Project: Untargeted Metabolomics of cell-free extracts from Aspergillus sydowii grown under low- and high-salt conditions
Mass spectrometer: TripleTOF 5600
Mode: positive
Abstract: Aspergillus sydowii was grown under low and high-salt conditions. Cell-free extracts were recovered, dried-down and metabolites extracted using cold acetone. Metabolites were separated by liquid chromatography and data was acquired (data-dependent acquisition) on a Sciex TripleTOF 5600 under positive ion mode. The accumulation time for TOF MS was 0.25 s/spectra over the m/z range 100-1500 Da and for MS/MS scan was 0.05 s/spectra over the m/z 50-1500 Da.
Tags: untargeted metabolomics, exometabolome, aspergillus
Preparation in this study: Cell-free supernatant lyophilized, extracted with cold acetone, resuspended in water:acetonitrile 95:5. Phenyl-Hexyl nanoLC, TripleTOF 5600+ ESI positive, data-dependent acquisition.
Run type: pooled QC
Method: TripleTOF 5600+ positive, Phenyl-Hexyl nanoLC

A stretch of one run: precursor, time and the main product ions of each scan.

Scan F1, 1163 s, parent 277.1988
73.0470:4.7 93.0366:3.5 117.0755:32.9 129.0612:5.5 135.0802:4.3 149.0235:7.4 187.1469:3.3 217.1393:100.0 219.1607:52.2 259.1302:3.9 259.1597:7.8 259.2063:5.9

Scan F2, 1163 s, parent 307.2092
91.0537:5.1 117.0699:3.8 135.0630:3.2 159.1143:3.5 217.1399:100.0 219.0481:3.5 219.1557:98.2 245.1771:11.7 247.1821:15.7 261.1805:3.2 265.1987:72.4 289.1631:4.7 291.1714:5.0 307.2090:75.9

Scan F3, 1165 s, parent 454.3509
167.0669:1.0 211.0979:4.6 270.2805:16.7 288.2888:5.3 365.3135:1.9 383.3342:1.1 436.2887:0.6 454.3506:100.0

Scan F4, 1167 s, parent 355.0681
73.0474:7.3 133.1055:1.3 172.1315:3.0 203.1445:1.2 203.1766:3.2 210.2281:2.9 219.1466:1.3 241.1518:1.3 242.2146:6.0 256.2281:8.3 259.1748:1.4 261.1820:1.4 266.9994:37.6 268.9734:1.4 273.2014:2.1 274.2292:2.3 285.0099:4.3 291.2235:2.9 301.2471:1.5 309.1440:1.5 319.2316:3.0 337.1328:2.1 337.1812:4.9 337.2486:3.6 337.2740:1.6 339.0187:2.1 355.0702:100.0

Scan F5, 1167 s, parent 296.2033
81.0740:21.0 109.0983:7.0 121.1034:25.7 123.1216:11.1 125.0925:3.7 157.0983:12.5 162.1264:12.7 233.1242:66.1 240.0826:10.3 243.2067:5.2 250.1806:7.9 250.2058:52.7 250.2303:10.5 252.1646:10.6 260.1886:16.1 260.2205:16.1 261.1590:5.4 261.1807:21.5 261.2285:59.2 278.1682:22.2 278.2207:100.0 278.2435:44.4 296.1991:45.9

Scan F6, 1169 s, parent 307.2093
159.1121:3.5 171.1148:3.9 187.0872:6.2 215.1233:5.9 217.1387:92.7 219.1543:100.0 237.1683:6.2 245.1738:23.9 247.1852:29.4 265.1959:50.8 289.2120:9.4 307.2092:93.4

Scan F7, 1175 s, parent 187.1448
98.9777:45.8 101.9628:5.2 113.9639:4.1 116.9517:16.6 128.9522:73.6 130.9399:8.8 140.9775:21.2 140.9915:9.1 141.9599:100.0 143.0042:6.1 145.9552:77.0 171.9723:3.4

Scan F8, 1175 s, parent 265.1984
91.0563:3.4 119.0852:4.2 217.1407:100.0 219.1570:80.8 237.1644:3.8 245.1719:27.2 247.1845:24.0 265.1982:30.0

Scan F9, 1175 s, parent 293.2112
67.0571:3.8 93.0722:2.0 95.0879:2.0 109.0993:2.5 109.1097:2.2 125.0950:2.3 137.0965:11.0 147.1153:5.4 147.1237:2.8 155.1074:3.2 165.0915:2.0 171.1004:8.2 187.1085:2.9 205.0526:2.2 223.1334:9.4 229.2045:12.2 233.1404:3.2 235.1719:3.2 237.1601:3.2 247.1756:3.3 247.2137:4.1 257.1917:5.4 265.2083:3.8 265.2206:6.8 275.1837:9.1 275.2038:58.3 275.2239:6.1 293.2078:100.0

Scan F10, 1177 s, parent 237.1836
177.1629:3.5 217.1411:78.9 219.1554:100.0 237.1836:9.7

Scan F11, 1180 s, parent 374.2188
73.0481:3.9 87.0456:5.7 124.1107:8.4 160.0983:14.0 256.1566:12.6 267.9956:8.0 268.9931:15.3 269.9974:31.1 288.1757:12.2 356.0819:3.2 356.2648:7.6 358.0697:100.0 358.1056:3.6 374.2173:47.0

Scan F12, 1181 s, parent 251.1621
75.0256:1.6 91.0549:1.0 121.0255:2.7 129.0733:1.8 133.1058:1.2 139.0363:4.8 139.0462:1.5 149.0252:2.8 195.1003:18.9 217.1331:1.5 219.1578:6.7 223.1443:0.8 233.1326:23.4 233.1833:2.0 251.1619:100.0

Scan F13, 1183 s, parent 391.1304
105.0349:3.4 113.0593:22.1 149.0238:92.2 167.0299:10.1 167.0398:7.7 207.0285:11.2 215.1280:4.9 225.0774:11.7 225.0971:10.0 225.1284:15.0 237.1825:6.8 266.9998:7.3 270.0017:11.0 279.1613:29.7 282.0752:5.6 283.0558:9.4 303.0939:5.8 303.1479:5.8 309.1465:5.9 321.3567:8.0 333.1708:4.1 350.1095:8.3 351.2059:4.2 353.1784:4.2 355.1794:8.4 355.2296:12.6 355.2523:18.2 355.2759:13.6 358.0813:13.3 373.1541:8.6 373.1996:4.3 373.2398:18.6 373.2691:12.9 373.3113:8.6 374.1129:15.1 391.1328:100.0

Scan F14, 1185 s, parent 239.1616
69.0744:1.7 89.0616:1.1 105.0372:1.2 113.0602:1.0 122.9988:1.7 133.0608:1.0 145.0076:0.6 149.1270:0.7 151.0352:1.5 151.0733:0.7 151.1100:1.5 151.9729:0.7 157.0993:1.5 161.0702:1.1 163.0692:1.2 163.1467:1.2 165.8746:1.5 179.0645:1.6 179.1428:1.2 185.1306:1.9 193.0452:6.5 193.1030:10.7 197.0736:3.5 197.0838:0.8 197.0974:2.4 197.9945:1.7 203.1444:1.3 203.1726:1.3 217.1483:1.3 219.1427:12.9 219.1597:2.7 221.0841:3.5 221.1587:16.8 221.1863:5.5 239.1596:100.0

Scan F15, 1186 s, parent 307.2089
91.0544:4.4 217.1394:99.9 219.0525:3.3 219.1574:100.0 237.1656:4.0 245.1725:18.3 247.1854:17.7 265.1983:45.5 289.1865:3.1 307.2079:79.9

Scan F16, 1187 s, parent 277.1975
75.0296:5.4 91.0516:5.9 93.0415:6.0 117.0717:42.3 135.0592:9.6 159.0825:5.2 201.1046:4.4 217.1403:100.0 219.1600:67.8 259.1641:20.0

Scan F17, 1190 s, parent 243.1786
57.0757:3.5 71.0850:3.2 73.0523:3.2 87.0603:1.4 95.0910:1.8 97.1045:1.5 109.0993:3.6 113.0631:1.3 123.1142:2.1 133.1034:1.9 137.0957:1.4 137.1329:1.4 149.1296:2.1 155.0799:3.2 155.0994:1.4 155.1256:29.5 155.1618:1.5 171.0217:1.3 173.9549:1.3 179.1795:2.3 183.0716:2.6 185.0119:3.6 185.1030:3.3 189.1638:7.2 197.1146:3.9 197.1502:3.3 201.1668:29.8 202.0065:2.1 205.0926:1.4 207.0511:1.8 207.1740:11.3 225.0923:2.6 225.1573:2.6 225.1826:13.1 225.1971:2.2 243.1791:100.0

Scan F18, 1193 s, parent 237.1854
201.1666:4.3 217.1402:89.1 219.1562:100.0

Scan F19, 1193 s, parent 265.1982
149.0783:3.7 217.1400:100.0 219.1556:85.5 237.1670:3.5 245.1735:31.4 247.1854:13.6 265.1952:28.5

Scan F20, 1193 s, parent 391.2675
59.0543:7.6 87.0822:14.5 113.0607:100.0 117.0910:14.9 127.1142:3.9 143.1039:5.6 149.0214:44.6 175.1414:4.6 203.1669:11.8 225.0570:5.2 261.1451:7.5 279.1658:5.8 367.1651:8.9 373.2607:6.7

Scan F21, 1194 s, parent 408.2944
55.0233:12.2 69.0753:5.1 113.0591:100.0 117.0943:37.0 127.1161:13.9 143.1008:4.9 145.1188:7.4 145.1315:9.9 189.1097:5.6 203.1619:29.2 257.1678:6.6 261.2108:6.6 355.2584:15.4 391.2520:43.2 391.2811:29.2

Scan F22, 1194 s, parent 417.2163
119.0855:100.0 120.0884:62.2 121.0912:17.1 129.0633:4.7 133.0608:5.2 135.0795:14.6 136.0863:7.3 281.1319:4.0

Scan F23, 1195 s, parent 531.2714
111.0436:3.8 119.0851:100.0 133.0641:35.3 135.0947:6.6 199.1180:4.1 235.1485:13.4 243.0995:19.9 263.1233:15.7 279.1107:4.9 307.1166:3.8 397.2009:8.7 531.2747:16.4

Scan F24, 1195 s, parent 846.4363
119.0846:36.6 129.0523:3.2 135.0810:21.0 147.0680:3.8 281.1314:20.5 295.1142:3.2 415.1736:6.6 415.2085:100.0

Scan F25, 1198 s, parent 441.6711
119.0848:100.0 133.0642:12.5 135.0792:91.8 169.9660:12.5 173.9626:13.0 177.0937:23.0 200.9831:11.4 207.0091:12.9 207.0991:16.9 248.0162:36.9 249.0240:13.6 259.9979:27.9 261.0112:16.0 261.0238:16.9 263.0318:15.5 263.1274:15.5 264.0030:19.6 274.0221:26.6 276.0047:10.8 281.1353:21.2 286.0132:14.1 290.0330:12.6 304.0459:19.4 305.0426:11.3 329.0192:20.2 334.0531:24.8 335.0617:43.5 346.0376:17.2 347.0371:32.2 353.0605:16.8 367.7984:28.4 395.0885:12.9 397.2045:15.4 410.0494:11.2 410.0699:13.1 436.0806:19.3

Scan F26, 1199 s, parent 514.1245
119.0837:17.2 133.0883:13.3 143.9494:13.6 147.9407:5.7 169.9653:32.1 173.9563:9.4 177.1089:10.6 185.9583:6.3 189.9565:14.9 199.9820:17.8 201.9585:6.2 215.9751:10.9 221.1432:7.3 234.0441:5.9 245.9809:39.9 246.0257:14.0 248.0119:70.5 252.0130:6.7 261.0201:100.0 262.0265:22.2 274.0262:44.2 276.0492:18.2 278.0246:18.3 304.0399:17.7 324.1030:5.9 327.1891:9.7 327.2063:10.4 334.0451:10.5 334.0649:8.8 367.2352:8.4 380.0605:13.6 380.0989:5.6 438.1090:15.5 468.1253:33.2 468.1743:8.6 497.3669:20.2

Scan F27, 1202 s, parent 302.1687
83.0519:8.1 83.0857:4.3 106.0866:6.9 107.0858:3.2 114.0592:5.0 122.1136:3.9 123.1161:37.1 125.0936:6.2 133.0467:4.9 170.1177:12.2 173.0167:3.6 197.0977:10.9 200.0769:6.0 215.0886:7.8 217.1507:4.6 221.0915:4.0 225.0912:100.0 226.2164:6.3 241.2104:4.8 249.1864:4.7 256.0040:3.1 256.1304:3.5 256.2122:6.6 258.0816:31.2 261.0890:85.4 265.8994:3.2 266.1951:3.5 267.1965:3.4 284.0798:13.9 284.2075:9.6 295.0672:6.7

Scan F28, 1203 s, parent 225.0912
165.0699:13.7 197.0966:69.6 225.0934:100.0

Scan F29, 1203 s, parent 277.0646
75.0266:5.5 91.0554:3.6 117.0725:23.0 135.1190:3.1 149.0810:5.5 149.1317:3.5 217.1391:100.0 219.1561:41.9 221.1254:5.7 231.1752:3.6 259.1721:3.1

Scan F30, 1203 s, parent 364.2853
155.1088:7.0 163.0770:14.4 174.1481:14.9 202.1108:16.1 219.2120:16.7 237.2173:39.2 271.2000:9.3 273.2426:14.0 276.1972:9.4 277.0478:4.7 277.0701:18.8 279.1088:4.7 311.2537:20.0 320.2190:20.2 323.0388:33.9 323.0638:100.0 329.2610:15.4 329.2776:10.3 346.1226:26.3 346.2705:10.5 347.2439:42.2 364.2885:72.0

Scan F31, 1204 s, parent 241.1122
105.0324:3.8 105.0401:3.1 106.0355:1.7 106.0440:1.4 134.0670:1.3 134.0778:0.6 135.0706:2.4 144.0560:2.9 151.0299:0.7 153.1334:0.7 161.0586:4.5 162.0633:14.1 163.0640:13.6 163.1475:0.7 181.1517:2.2 181.1676:2.2 183.0520:2.9 188.1598:0.7 195.1051:6.3 195.1756:0.8 199.0679:0.8 205.0885:0.8 221.0938:3.2 223.0623:1.6 223.0941:11.9 223.1095:6.5 223.1718:3.7 239.1018:3.0 239.1163:1.3 241.1107:100.0

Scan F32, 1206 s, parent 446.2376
100.0756:5.6 123.1161:3.1 124.1110:12.5 133.0680:1.8 148.0639:1.3 159.0657:17.1 232.1184:43.5 256.1545:18.2 258.1384:2.0 270.1710:1.6 277.1071:1.8 288.1791:16.1 314.1994:1.9 325.9825:1.4 341.0157:7.0 342.0181:27.1 360.0493:2.1 411.1797:2.6 430.0847:3.5 446.2381:100.0

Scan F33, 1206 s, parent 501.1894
120.0797:10.6 166.0840:11.8 210.1281:6.8 261.0879:83.6 262.0923:100.0 263.0931:60.4 263.1628:16.3 308.1289:7.6 455.1599:5.7 483.2729:3.2

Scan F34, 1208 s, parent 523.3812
57.0362:55.7 59.0505:22.7 99.0810:58.5 101.0938:4.9 101.8802:3.9 115.0757:14.3 117.0890:12.7 157.1214:100.0 251.1979:3.1 261.0836:6.3 283.0630:3.3 285.0461:6.6 407.2488:7.9 441.8036:12.3 477.2490:14.2

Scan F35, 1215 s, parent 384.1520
185.0169:1.6 213.0352:18.4 214.0399:18.2 215.0409:32.7 264.0294:5.4 299.0341:2.0 320.1755:1.5 335.1339:4.7 335.1590:1.6 337.1519:45.4 338.1402:1.6 338.2517:1.6 348.2786:4.3 366.1873:4.4 367.2035:4.9 384.1529:100.0

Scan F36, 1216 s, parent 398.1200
203.1196:1.3 213.0351:0.7 213.0542:2.0 228.9953:5.2 229.0209:1.3 292.1022:5.9 351.1277:19.7 351.1516:0.8 352.1922:8.1 398.1208:100.0

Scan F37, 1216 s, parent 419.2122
60.0574:100.0 71.0882:12.6 85.0997:8.3 107.0904:6.2 135.0781:14.0 149.0241:20.2 149.0296:7.3 153.0874:3.7 270.1957:9.9 302.0893:10.4 357.0632:11.3 373.1427:11.6 383.2545:17.6 401.2681:6.0 401.2879:18.0

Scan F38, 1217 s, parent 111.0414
55.0576:9.8 69.0720:64.0 69.0776:16.2 69.9974:5.5 83.0477:8.0 83.0827:6.0 83.9996:2.0 93.0715:6.4 111.0436:100.0

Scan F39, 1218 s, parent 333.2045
125.0966:1.2 185.1319:3.2 201.1677:1.5 213.1132:1.1 213.1307:0.8 240.2370:1.2 241.1899:1.6 241.2080:2.5 243.1751:2.0 245.0731:0.8 251.1789:1.2 259.1216:1.1 259.1354:5.0 269.1841:2.4 269.1977:1.6 269.2176:3.0 273.2303:1.7 287.2029:11.7 295.2462:1.3 315.1655:5.8 315.1936:14.3 333.2025:100.0

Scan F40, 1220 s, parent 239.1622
105.0354:5.2 133.0598:5.5 143.0496:3.9 151.0338:2.4 161.0589:39.0 163.0719:1.6 165.0123:2.6 165.0582:1.3 193.0302:1.3 193.0433:3.0 193.0978:7.3 193.1133:2.5 197.0697:3.1 203.0803:2.6 203.1787:1.4 219.1389:19.9 221.0943:31.8 221.1534:20.5 221.1752:7.0 221.2224:6.7 239.1589:100.0
